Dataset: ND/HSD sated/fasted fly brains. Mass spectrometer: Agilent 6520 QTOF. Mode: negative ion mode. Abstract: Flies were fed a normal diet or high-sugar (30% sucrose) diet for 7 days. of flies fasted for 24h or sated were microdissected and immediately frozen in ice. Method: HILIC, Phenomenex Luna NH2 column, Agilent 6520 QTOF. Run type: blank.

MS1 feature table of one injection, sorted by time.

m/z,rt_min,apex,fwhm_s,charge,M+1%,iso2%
358.881,1.11,7.7e2,6,-,-,-
311.908,1.13,5.4e2,6,-,-,-
233.926,1.14,1.2e3,15,-,-,-
233.045,1.16,1.2e3,22,-,-,-
807.987,1.16,8.3e2,16,-,-,-
138.019,1.16,7.9e2,32,-,-,-
168.961,1.16,6.0e2,15,-,-,-
94.982,1.16,5.6e2,51,-,-,-
605.996,1.16,5.2e2,10,-,-,-
115.078,1.18,1.0e3,19,-,-,-
380.906,1.18,6.6e2,12,-,-,-
177.044,1.19,1.1e3,14,-,-,-
417.074,1.19,7.8e2,16,-,-,-
293.889,1.19,6.8e2,10,-,-,-
364.890,1.19,5.8e2,19,-,-,-
196.908,1.19,5.8e2,20,-,-,-
150.938,1.21,8.7e2,29,-,-,-
274.879,1.21,8.4e2,31,-,-,-
272.880,1.21,7.8e2,13,-,-,-
370.864,1.21,6.1e2,19,-,-,-
209.933,1.21,5.4e2,14,-,-,-
214.914,1.23,8.2e2,40,-,-,-
358.883,1.23,6.9e2,9,-,-,-
260.917,1.23,6.3e2,25,-,-,-
152.934,1.23,5.7e2,47,-,-,-
456.834,1.24,8.2e2,11,-,-,-
176.983,1.24,6.4e2,13,-,-,-
354.854,1.24,5.6e2,10,-,-,-
434.974,1.24,5.5e2,15,-,-,-
209.067,1.26,8.6e2,62,-,-,-
261.058,1.26,8.3e2,20,-,-,-
98.956,1.26,8.0e2,8,-,-,-
330.917,1.26,7.6e2,7,-,-,-
129.092,1.26,7.0e2,10,-,-,-
135.971,1.26,6.5e2,53,-,-,-
286.103,1.26,5.7e2,6,-,-,-
253.022,1.28,7.3e2,11,-,-,-
254.906,1.28,6.4e2,10,-,-,-
259.924,1.31,5.6e2,10,-,-,-
138.942,1.31,5.5e2,5,-,-,-
205.165,1.34,6.7e2,9,-,-,-
370.874,1.36,5.7e2,4,-,-,-
475.846,1.38,7.3e2,22,-,-,-
395.870,1.44,8.3e2,33,-,-,-
352.857,1.46,1.0e3,17,-,-,-
174.061,1.46,6.9e2,5,-,-,-
177.040,1.48,1.1e3,21,-,-,-
272.883,1.48,6.3e2,6,-,-,-
138.019,1.48,5.3e2,6,-,-,-
397.865,1.49,1.1e3,11,-,-,-
196.904,1.49,6.8e2,11,-,-,-
134.973,1.49,6.7e2,9,-,-,-
274.879,1.49,6.2e2,5,-,-,-
318.884,1.49,5.5e2,11,-,-,-
518.844,1.51,6.1e2,12,-,-,-
294.887,1.51,5.3e2,14,-,-,-
209.934,1.51,5.1e2,7,-,-,-
233.044,1.53,1.1e3,12,-,-,-
234.924,1.53,8.0e2,10,-,-,-
120.037,1.53,7.7e2,4,-,-,-
257.924,1.53,7.4e2,9,-,-,-
380.902,1.53,7.0e2,21,-,-,-
256.236,1.53,6.1e2,8,-,-,-
114.927,1.53,5.5e2,13,-,-,-
440.875,1.54,7.8e2,14,-,-,-
414.872,1.54,7.6e2,9,-,-,-
194.902,1.54,7.5e2,8,-,-,-
138.937,1.54,5.9e2,17,-,-,-
271.085,1.54,5.5e2,6,-,-,-
287.910,1.54,5.2e2,10,-,-,-
209.068,1.56,8.4e2,42,-,-,-
398.862,1.56,8.0e2,16,-,-,-
318.890,1.56,6.5e2,15,-,-,-
253.023,1.58,8.3e2,8,-,-,-
274.882,1.58,7.1e2,6,-,-,-
605.997,1.58,6.7e2,16,-,-,-
473.842,1.58,5.3e2,12,-,-,-
135.970,1.59,7.0e2,15,-,-,-
214.911,1.59,5.9e2,13,-,-,-
534.803,1.59,5.7e2,10,-,-,-
456.831,1.61,7.9e2,12,1,41,-
356.995,1.61,7.3e2,23,-,-,-
412.824,1.61,6.3e2,12,-,-,-
358.879,1.63,1.0e3,22,-,-,-
621.319,1.64,8.3e2,11,-,-,-
212.074,1.64,6.3e2,17,-,-,-
727.268,1.66,6.9e2,11,-,-,-
706.988,1.66,5.2e2,13,-,-,-
272.880,1.68,5.7e2,9,-,-,-
235.181,1.69,9.8e2,14,-,-,-
313.078,1.69,9.0e2,6,-,-,-
969.004,1.69,8.2e2,20,-,-,-
348.320,1.69,7.7e2,12,-,-,-
199.170,1.69,6.8e2,10,-,-,-
165.043,1.69,6.6e2,8,-,-,-
711.292,1.69,6.3e2,12,-,-,-
398.334,1.71,1.1e3,10,-,-,-
223.028,1.71,1.1e3,8,-,-,-
205.158,1.71,1.1e3,8,-,-,-
388.816,1.71,7.5e2,17,-,-,-
